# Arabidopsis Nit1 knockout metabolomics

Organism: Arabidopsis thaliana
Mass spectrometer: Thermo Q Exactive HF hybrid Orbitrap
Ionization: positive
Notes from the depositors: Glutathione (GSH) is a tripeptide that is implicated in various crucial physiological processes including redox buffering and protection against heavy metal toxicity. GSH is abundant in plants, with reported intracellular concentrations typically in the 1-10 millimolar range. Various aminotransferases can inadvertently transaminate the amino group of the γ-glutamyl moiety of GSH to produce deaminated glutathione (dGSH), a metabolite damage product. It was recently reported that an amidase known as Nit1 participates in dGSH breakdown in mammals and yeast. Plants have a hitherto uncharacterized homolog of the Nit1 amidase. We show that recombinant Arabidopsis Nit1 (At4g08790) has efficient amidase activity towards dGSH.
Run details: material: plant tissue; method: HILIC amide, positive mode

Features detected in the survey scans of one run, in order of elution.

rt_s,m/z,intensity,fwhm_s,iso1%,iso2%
451,246.134,6.4e6,2,12,-
451,240.127,4.1e6,3,13,5
451,328.139,3.3e6,2,15,-
451,219.134,3.3e6,3,10,-
451,142.069,2.2e6,3,-,-
451,204.087,1.0e6,3,-,-
451,196.064,9.5e5,3,-,-
451,314.181,9.2e5,3,-,-
451,469.099,7.6e6,3,16,12
451,452.072,5.9e6,3,18,13
451,353.171,5.0e6,3,17,-
451,490.028,3.7e6,3,16,18
451,158.081,2.6e6,2,-,-
451,315.134,1.8e6,2,-,-
451,410.071,1.6e6,3,14,-
451,497.130,1.4e6,3,21,-
451,394.097,1.2e6,3,16,-
451,176.092,1.0e6,2,-,-
451,560.282,8.9e5,2,-,-
452,98.060,7.4e6,2,4,-
452,299.056,3.3e6,3,11,13
452,202.126,2.3e6,38,-,-
452,378.140,1.2e6,2,-,-
452,74.060,9.9e5,27,-,-
452,120.066,9.3e5,5,-,-
452,399.069,4.2e6,2,14,-
452,160.079,4.0e6,9,10,-
452,133.110,1.0e6,2,-,-
453,182.082,4.1e6,3,10,-
453,146.165,4.0e6,3,11,-
453,203.223,2.4e6,3,-,-
453,383.095,2.1e6,3,18,-
453,391.127,1.9e6,2,21,-
453,249.037,1.1e6,2,-,-
454,375.153,4.8e6,2,20,-
454,236.132,2.7e6,2,-,-
454,257.117,2.0e6,2,-,-
454,184.058,8.9e5,2,-,-
454,291.105,5.7e6,4,11,-
454,329.138,3.7e6,2,11,-
454,258.114,2.5e6,2,-,-
454,321.038,1.4e6,2,-,-
454,319.100,4.3e6,7,19,-
454,497.994,3.3e6,4,14,18
454,116.066,1.2e6,2,-,-
455,90.977,7.1e6,2,-,-
455,64.016,4.5e6,2,-,-
455,162.050,4.3e6,2,-,-
455,362.071,4.0e6,2,14,-
455,274.090,3.3e6,5,10,-
455,348.055,1.1e6,2,-,-
456,256.023,8.0e6,4,8,4
456,160.035,7.4e6,2,6,-
456,226.952,3.0e6,2,-,-
456,550.008,2.2e6,2,12,-
456,158.964,1.3e6,2,-,-
456,446.022,1.3e6,5,11,-
456,324.011,1.2e6,3,-,-
456,366.066,1.0e6,5,-,-
456,72.081,6.6e6,5,-,-
456,236.072,4.5e6,3,13,-
456,221.004,2.7e6,4,-,-
456,174.014,1.2e6,3,-,-
456,155.166,9.3e5,1,-,-
456,88.076,6.0e6,3,-,-
456,132.048,5.7e6,4,-,-
456,177.156,4.0e6,3,8,-
456,225.035,1.2e6,5,-,-
457,162.058,6.4e6,6,-,-
457,138.053,3.9e6,2,-,-
457,468.004,2.6e6,5,-,-
457,204.056,2.1e6,7,23,-
457,178.036,6.8e6,6,6,10
457,462.033,2.6e6,5,-,-
457,178.993,2.5e6,5,-,-
457,168.046,1.7e6,7,-,-
457,195.024,1.6e6,4,-,-
458,132.048,6.6e6,3,-,-
458,347.132,4.1e6,6,-,-
458,344.084,3.2e6,7,14,11
458,461.041,3.1e6,6,-,-
458,275.067,2.9e6,3,-,-
458,182.031,2.8e6,5,-,-
458,170.048,2.8e6,6,-,-
458,276.003,2.6e6,7,-,-
458,154.168,2.5e6,4,-,-
458,118.032,2.3e6,6,-,-
458,192.030,2.1e6,5,-,-
458,205.069,1.9e6,6,-,-
458,182.079,1.8e6,3,-,-
458,693.072,1.6e6,3,29,-
458,218.028,1.3e6,6,-,-
458,128.053,1.1e6,6,-,-
458,553.120,9.5e5,3,-,-
458,87.026,9.2e5,6,-,-
458,236.037,4.5e6,4,-,-
458,148.059,2.4e6,45,-,-
458,114.037,1.9e6,6,-,-
458,272.125,1.3e6,7,-,-
458,445.092,3.8e6,3,-,-
